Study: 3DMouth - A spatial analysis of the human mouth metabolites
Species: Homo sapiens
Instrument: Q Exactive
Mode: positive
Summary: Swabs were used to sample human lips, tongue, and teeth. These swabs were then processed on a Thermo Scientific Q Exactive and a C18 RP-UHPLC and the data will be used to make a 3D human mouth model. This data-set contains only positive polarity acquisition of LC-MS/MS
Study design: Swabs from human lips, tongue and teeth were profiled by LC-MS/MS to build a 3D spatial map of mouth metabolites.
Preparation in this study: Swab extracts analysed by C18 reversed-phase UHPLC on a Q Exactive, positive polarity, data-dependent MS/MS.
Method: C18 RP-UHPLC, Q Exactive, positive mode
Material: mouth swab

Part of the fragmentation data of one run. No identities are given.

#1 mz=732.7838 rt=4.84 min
- Big peaks [> 30 %]: 376.1329,155.0701,219.0762
- Mid-size peaks [10–30 %]: 217.1069,156.0735,220.0795,173.0807,377.1355,435.2139,218.1102,111.0442,434.2095,251.0799,715.3173
- Small peaks [≤ 10 %]: 273.0642,219.1093,433.2062,157.0751,174.0842,221.0816,281.1128,107.0705,261.1329,175.0860,163.0275,282.1159,89.0601,83.0496,112.0475,262.1363,378.1308,361.1170,129.0547,437.1778,283.1172,325.1388

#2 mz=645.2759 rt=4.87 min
- Big peaks [> 30 %]: 344.1299
- Mid-size peaks [10–30 %]: 155.0701
- Small peaks [≤ 10 %]: 251.0798,322.1164,273.0640,345.1323,361.1163,236.0801,111.0442,181.0618,163.0276,173.0807,217.1068,258.0936

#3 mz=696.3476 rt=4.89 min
- Big peaks [> 30 %]: 155.0701,649.3058,217.1069
- Mid-size peaks [10–30 %]: 173.0807,650.3091,111.0443
- Small peaks [≤ 10 %]: 156.0735,83.0497,605.2807,218.1102,389.1801,127.0754,199.0963,433.2065,129.0547,651.3119,261.1331,174.0841

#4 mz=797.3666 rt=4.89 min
- Big peaks [> 30 %]: 155.0701,259.1074
- Mid-size peaks [10–30 %]: 173.0807,111.0443,217.1069,231.1125,193.0971,303.1335
- Small peaks [≤ 10 %]: 149.0708,260.1106,213.1020,797.3683,175.0501,83.0497,156.0735,241.0967,433.2064,365.1700,475.2068,129.0547,285.1226,261.1334,215.1178,127.0754,519.2327,389.1800,175.0871,347.1600,304.1367,199.0964,232.1155,649.3047,218.1104,691.3060

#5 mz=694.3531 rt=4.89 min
- Big peaks [> 30 %]: 155.0701,649.3057
- Mid-size peaks [10–30 %]: 217.1068,173.0807,111.0442
- Small peaks [≤ 10 %]: 156.0734,83.0496,605.2798,127.0753,389.1800,129.0545,261.1329,433.2062,199.0963,694.3441,650.3091

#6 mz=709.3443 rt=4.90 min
- Big peaks [> 30 %]: 155.0701
- Mid-size peaks [10–30 %]: 217.1068,173.0807,649.3056,111.0442,693.3317
- Small peaks [≤ 10 %]: 650.3088,156.0735,83.0496,261.1329,605.2798,129.0546,389.1799,127.0754,433.2067,218.1101,199.0962,694.3356

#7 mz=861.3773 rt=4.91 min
- Big peaks [> 30 %]: 155.0700,219.0761,149.0708,217.1068,259.1073,193.0970
- Mid-size peaks [10–30 %]: 173.0807,111.0442,365.1702,433.2060,213.1019,175.0865
- Small peaks [≤ 10 %]: 175.0501,156.0734,323.1132,107.0704,261.1330,303.1332,231.1125,83.0496,241.0968,129.0546,215.1177,260.1106,220.0795,366.1734,89.0601,281.1130,581.2695,255.1334,127.0753,391.1472,199.0962,150.0744,218.1101,367.1390

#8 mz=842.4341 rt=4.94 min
- Big peaks [> 30 %]: 155.0701,173.0807
- Mid-size peaks [10–30 %]: 217.1068,111.0443
- Small peaks [≤ 10 %]: 89.0601,156.0735,261.1329,83.0496,433.2064,389.1799,137.0596,825.4108,199.0963,129.0546,127.0754,133.0859,174.0840,218.1101,826.4138,101.0600,605.2805,693.3312,181.0856,109.0650,649.3051

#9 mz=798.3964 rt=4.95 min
- Big peaks [> 30 %]: 155.0701,173.0807
- Mid-size peaks [10–30 %]: 217.1069,111.0443,259.1073,156.0735
- Small peaks [≤ 10 %]: 781.3840,83.0496,261.1333,433.2067,89.0602,129.0546,389.1798,193.0973,782.3876,260.1106,127.0754,231.1127,137.0596,199.0962,149.0710,174.0840,476.2082,303.1334,218.1103,649.3074,605.2813,101.0600,133.0860,434.2097

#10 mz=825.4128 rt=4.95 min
- Big peaks [> 30 %]: 155.0701,173.0807
- Mid-size peaks [10–30 %]: 217.1069,111.0443
- Small peaks [≤ 10 %]: 89.0602,156.0735,83.0497,261.1329,433.2064,137.0596,389.1801,127.0754,129.0546,199.0963,133.0859,218.1103,174.0840,101.0601,109.0650,113.0598

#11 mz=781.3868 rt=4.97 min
- Big peaks [> 30 %]: 155.0701,173.0807
- Mid-size peaks [10–30 %]: 217.1069,111.0443
- Small peaks [≤ 10 %]: 156.0735,83.0497,89.0602,127.0754,261.1329,129.0546,433.2062,389.1801,137.0597,199.0963,101.0600,133.0859,174.0841,218.1102,113.0598

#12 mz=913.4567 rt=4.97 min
- Big peaks [> 30 %]: 155.0700,173.0807
- Mid-size peaks [10–30 %]: 217.1068,111.0442,89.0601
- Small peaks [≤ 10 %]: 156.0734,261.1327,83.0496,133.0858,137.0596,129.0546,127.0753,389.1799,433.2061,199.0962,109.0649,181.0855,218.1100,174.0840,101.0600,113.0598

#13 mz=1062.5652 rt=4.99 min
- Big peaks [> 30 %]: 155.0701,173.0807
- Mid-size peaks [10–30 %]: 217.1069,89.0602,111.0443
- Small peaks [≤ 10 %]: 261.1330,133.0859,156.0735,137.0596,83.0496,199.0963,433.2061,181.0856,389.1799,129.0546,127.0754,109.0650,87.0445,174.0840,101.0600,81.0704,218.1102,305.1591,477.2325,113.0598

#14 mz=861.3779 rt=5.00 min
- Big peaks [> 30 %]: 155.0701,219.0762,217.1069,149.0709,193.0970,259.1074
- Mid-size peaks [10–30 %]: 173.0808,365.1700,111.0442,433.2063,213.1020
- Small peaks [≤ 10 %]: 175.0866,323.1129,156.0757,261.1334,175.0502,581.2705,303.1335,107.0706,83.0497,129.0547,241.0969,231.1127,435.1742,89.0602,260.1107,391.1484,366.1743,220.0829,215.1178,281.1123,218.1102,199.0963,127.0754,429.1760,255.1335

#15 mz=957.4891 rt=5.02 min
- Big peaks [> 30 %]: 155.0702,173.0808
- Mid-size peaks [10–30 %]: 217.1069,111.0443,89.0602
- Small peaks [≤ 10 %]: 261.1330,156.0736,83.0497,133.0860,137.0596,433.2066,199.0964,129.0546,389.1804,127.0754,181.0858,101.0601,109.0651,174.0842,218.1103,477.2336,87.0446,113.0602,305.1592

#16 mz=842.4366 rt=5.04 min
- Big peaks [> 30 %]: 155.0701,173.0808
- Mid-size peaks [10–30 %]: 217.1069,111.0443,89.0602
- Small peaks [≤ 10 %]: 156.0735,261.1329,83.0497,825.4112,389.1805,433.2061,129.0546,137.0596,199.0961,127.0754,826.4133,133.0860,101.0601,218.1102,693.3317,174.0841,649.3055,605.2810,181.0855,109.0650,113.0599,305.1585

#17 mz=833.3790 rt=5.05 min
- Big peaks [> 30 %]: 155.0701,111.0443,173.0807,217.1069
- Mid-size peaks [10–30 %]: 833.3771,129.0547,229.1068
- Small peaks [≤ 10 %]: 433.2062,156.0735,83.0497,389.1801,101.0601,175.0749,147.0651,123.0806,127.0755,218.1102,199.0964,174.0841,261.1329,185.0806,147.0802,649.3056,112.0477,434.2104,345.1543,113.0600,221.0806,247.0961

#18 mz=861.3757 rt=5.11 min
- Big peaks [> 30 %]: 155.0701,219.0762,149.0709,217.1070,193.0971
- Mid-size peaks [10–30 %]: 259.1075,173.0808,365.1704,111.0443,433.2064
- Small peaks [≤ 10 %]: 156.0736,241.0969,303.1335,175.0865,231.1126,107.0705,220.0795,83.0496,281.1131,129.0546,366.1735,261.1332,581.2705,861.3742,347.1597,213.1021,89.0602,321.1444,175.0503,277.1545,260.1107,167.0814,215.1179,255.1336,127.0754,218.1101

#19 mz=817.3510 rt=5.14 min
- Big peaks [> 30 %]: 155.0702,219.0763,173.0808,193.0971
- Mid-size peaks [10–30 %]: 217.1070,149.0709,259.1075,111.0443,450.1653,365.1702,261.1333,389.1797
- Small peaks [≤ 10 %]: 175.0891,450.6680,321.1444,303.1332,156.0758,817.3492,89.0602,83.0497,129.0546,127.0757,435.1747,537.2452,220.0831,175.0527,231.1164,347.1656,281.1180,129.0925,323.1185,213.1056,409.2042,433.2148,107.0720,199.0991

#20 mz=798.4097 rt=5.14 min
- Big peaks [> 30 %]: 155.0701,173.0808
- Mid-size peaks [10–30 %]: 217.1069,111.0443,433.2066,261.1331,693.3316
- Small peaks [≤ 10 %]: 156.0736,649.3055,137.0597,389.1802,83.0497,694.3359,129.0547,127.0755,89.0602,477.2340,434.2101,199.0993,218.1139,650.3090,174.0843,101.0601,181.0885,605.2767,109.0650

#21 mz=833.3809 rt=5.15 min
- Big peaks [> 30 %]: 155.0701,219.0765,173.0807,217.1069
- Mid-size peaks [10–30 %]: 111.0443,193.0972,149.0708,259.1071,817.3495,389.1803,129.0548
- Small peaks [≤ 10 %]: 365.1708,261.1327,175.0870,833.3751,303.1397,321.1440,156.0757,435.1850,818.3683,433.2131,127.0770,83.0504,229.1105,89.0611,537.2517,213.1051,199.0992,101.0610,147.0670,174.0862,103.0767,215.1204,231.1140,651.2778

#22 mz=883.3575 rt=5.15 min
- Big peaks [> 30 %]: 883.3574
- Mid-size peaks [10–30 %]: 155.0702
- Small peaks [≤ 10 %]: 217.1068,219.0762,173.0808,111.0444,261.1332,433.2063,709.3171,735.2937,389.1801,83.0497,129.0562,149.0727,605.2914,127.0771,325.1458,717.2951,543.2561,475.2136,649.3196,199.0993,263.1079,156.0757,281.1168,435.1829,561.2630,691.3155,405.1699,477.2398,736.3138,647.2554,839.3736,710.3300

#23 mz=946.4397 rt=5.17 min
- Big peaks [> 30 %]: 155.0701,219.0761,217.1068
- Mid-size peaks [10–30 %]: 173.0807,111.0443,433.2063
- Small peaks [≤ 10 %]: 156.0735,261.1328,83.0496,281.1127,649.3055,389.1800,220.0795,107.0705,129.0546,263.1024,127.0753,435.1739,218.1101,199.0963,434.2096,325.1390,929.4111,89.0601,174.0840,201.0655,650.3087,175.0502,101.0600

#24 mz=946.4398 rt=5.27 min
- Big peaks [> 30 %]: 155.0701,219.0761,217.1068,173.0807
- Mid-size peaks [10–30 %]: 111.0443,433.2064
- Small peaks [≤ 10 %]: 156.0735,261.1330,649.3057,281.1127,83.0496,220.0794,389.1805,129.0546,127.0755,434.2093,435.1747,929.4105,107.0706,218.1102,263.1028,325.1385,199.0964,650.3086,89.0601,149.0708,174.0840,215.1179,101.0601,251.0800,930.4124,477.2342,201.0655,361.1179,259.1076,391.1474

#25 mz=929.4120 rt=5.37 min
- Big peaks [> 30 %]: 155.0701,219.0762,217.1069
- Mid-size peaks [10–30 %]: 173.0807,111.0443,433.2064
- Small peaks [≤ 10 %]: 156.0735,261.1329,83.0496,281.1128,325.1389,220.0793,127.0754,649.3060,389.1800,107.0705,263.1022,435.1743,218.1101,129.0546,434.2098,199.0963,89.0602,175.0502,113.0599,101.0601,347.1594,174.0840

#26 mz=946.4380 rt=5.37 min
- Big peaks [> 30 %]: 155.0701,219.0761,217.1068
- Mid-size peaks [10–30 %]: 173.0807,433.2063,111.0442
- Small peaks [≤ 10 %]: 261.1329,649.3058,281.1127,156.0734,389.1802,83.0496,325.1388,435.1747,220.0794,107.0705,434.2095,218.1101,929.4114,199.0962,650.3092,263.1021,129.0546,127.0753,89.0601,484.1828,174.0840,477.2326,391.1480,347.1592,930.4127,607.2494,651.2748,101.0601

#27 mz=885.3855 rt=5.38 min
- Big peaks [> 30 %]: 155.0701,219.0761,217.1068,173.0807
- Mid-size peaks [10–30 %]: 111.0443,389.1799,433.2064
- Small peaks [≤ 10 %]: 261.1328,156.0735,83.0496,281.1127,325.1389,220.0794,435.1746,129.0546,127.0754,263.1020,605.2802,218.1102,199.0963,237.0866,101.0600,175.0500,434.2098,89.0602,390.1834,107.0706,174.0842,885.3820

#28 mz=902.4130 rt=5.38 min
- Big peaks [> 30 %]: 155.0701,219.0761,217.1068,173.0807
- Mid-size peaks [10–30 %]: 111.0442,433.2062,389.1800,261.1329
- Small peaks [≤ 10 %]: 156.0735,281.1128,325.1389,605.2798,220.0794,435.1744,83.0496,885.3835,129.0546,199.0962,263.1023,218.1100,127.0754,237.0866,174.0841,107.0705,886.3865,477.2331,89.0601,434.2096,390.1830,270.3150,391.1466,649.3065,345.1538,101.0600,606.2819,347.1599

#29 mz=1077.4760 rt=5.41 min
- Big peaks [> 30 %]: 155.0701,219.0762,217.1069
- Mid-size peaks [10–30 %]: 259.1073,149.0708,173.0808,193.0970,111.0443,365.1702
- Small peaks [≤ 10 %]: 213.1019,433.2062,175.0866,175.0501,156.0735,83.0496,231.1125,241.0967,261.1329,303.1333,323.1133,129.0547,107.0705,260.1108,215.1177,127.0754,220.0795,89.0601,389.1800,366.1739,581.2699,218.1104,199.0963,255.1333,367.1391,391.1459,285.1228

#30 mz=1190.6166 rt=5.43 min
- Big peaks [> 30 %]: 155.0700,173.0807
- Mid-size peaks [10–30 %]: 217.1068,111.0442,89.0601
- Small peaks [≤ 10 %]: 156.0734,261.1328,83.0496,137.0596,199.0962,127.0753,129.0546,389.1800,433.2063,133.0858,109.0650,181.0856,101.0600,174.0839,113.0598,218.1100,81.0704

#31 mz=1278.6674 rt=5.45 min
- Big peaks [> 30 %]: 155.0701,173.0807
- Mid-size peaks [10–30 %]: 217.1068,111.0443,89.0602
- Small peaks [≤ 10 %]: 261.1328,83.0496,137.0596,156.0735,199.0962,133.0859,129.0546,389.1797,433.2061,127.0754,181.0857,109.0650,113.0599,87.0445,81.0704,174.0840,101.0601,218.1102

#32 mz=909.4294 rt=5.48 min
- Big peaks [> 30 %]: 155.0701
- Mid-size peaks [10–30 %]: 173.0807,217.1068,111.0443
- Small peaks [≤ 10 %]: 156.0735,83.0496,433.2065,261.1328,127.0754,389.1801,129.0546,199.0963,218.1100,909.4319,137.0596,174.0839,101.0600,113.0599

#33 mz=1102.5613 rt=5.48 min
- Big peaks [> 30 %]: 155.0700,173.0807
- Mid-size peaks [10–30 %]: 217.1067,111.0442
- Small peaks [≤ 10 %]: 89.0601,156.0734,83.0496,261.1328,137.0596,129.0546,127.0753,433.2063,389.1798,199.0962,133.0858,109.0650,181.0855,101.0600,218.1102,113.0598,174.0839

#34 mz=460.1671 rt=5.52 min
- Big peaks [> 30 %]: 155.0701,377.0887
- Mid-size peaks [10–30 %]: 111.0443,129.0910,99.0444,271.0259,289.0366,178.9997,83.0497,374.1291,217.1069
- Small peaks [≤ 10 %]: 173.0807,156.0735,267.0563,266.0795,378.0920,129.0547,460.1665,438.1525,127.0754,379.0898,315.0522,352.1163,261.1327,371.1688,333.0623,199.0965,273.0313,145.0222,375.1316,438.6536,116.9634,290.0396,291.0374,415.1955,178.9861

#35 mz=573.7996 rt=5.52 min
- Big peaks [> 30 %]: 270.3152
- Mid-size peaks [10–30 %]: 155.0701,208.1016,173.0807
- Small peaks [≤ 10 %]: 217.1068,111.0443,316.1514,100.0522,89.0602,156.0735,261.1327,83.0497,389.1802,129.0547

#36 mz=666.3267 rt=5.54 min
- Big peaks [> 30 %]: 155.0701,217.1068,173.0807
- Mid-size peaks [10–30 %]: 649.3056,111.0443,650.3086
- Small peaks [≤ 10 %]: 156.0735,83.0496,433.2061,389.1800,129.0545,605.2784,127.0754,218.1099,261.1328,199.0964,208.1012,174.0841,101.0600

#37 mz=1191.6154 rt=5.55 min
- Big peaks [> 30 %]: 155.0701
- Mid-size peaks [10–30 %]: 123.0805,173.0806,217.1068,111.0442,865.4041,271.1435,149.0708
- Small peaks [≤ 10 %]: 156.0735,83.0496,433.2060,866.4084,327.2061,127.0754,389.1799,129.0547,199.0964,272.1464,261.1327,218.1100,113.0600

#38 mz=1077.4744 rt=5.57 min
- Big peaks [> 30 %]: 155.0700,219.0761
- Mid-size peaks [10–30 %]: 259.1073,149.0708,217.1068,193.0970,173.0807,111.0442,365.1700
- Small peaks [≤ 10 %]: 241.0966,303.1333,433.2061,231.1124,175.0866,156.0734,83.0496,213.1020,261.1330,129.0546,175.0502,260.1104,107.0704,347.1595,215.1176,220.0794,581.2695,127.0754,323.1124,281.1128,89.0601,366.1734,321.1441,255.1336,199.0963,285.1227,277.1540

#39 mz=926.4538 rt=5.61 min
- Big peaks [> 30 %]: 155.0701
- Mid-size peaks [10–30 %]: 173.0807,217.1068,111.0443,433.2064
- Small peaks [≤ 10 %]: 156.0735,261.1329,389.1803,83.0497,199.0964,129.0547,127.0753,649.3057,137.0598,434.2096,218.1100,83.0860,605.2823,477.2327,865.4064,101.0600,109.0650

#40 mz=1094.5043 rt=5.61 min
- Big peaks [> 30 %]: 155.0701,219.0761,259.1073,149.0708
- Mid-size peaks [10–30 %]: 217.1069,173.0807,193.0970,111.0443,365.1701
- Small peaks [≤ 10 %]: 231.1126,303.1335,433.2064,156.0735,241.0966,175.0869,213.1018,83.0496,175.0502,323.1133,261.1328,107.0705,129.0546,260.1105,215.1181,89.0600,389.1801,199.0962,220.0795,347.1595,127.0754,581.2704,1077.4747,366.1736,281.1132,321.1430,218.1102
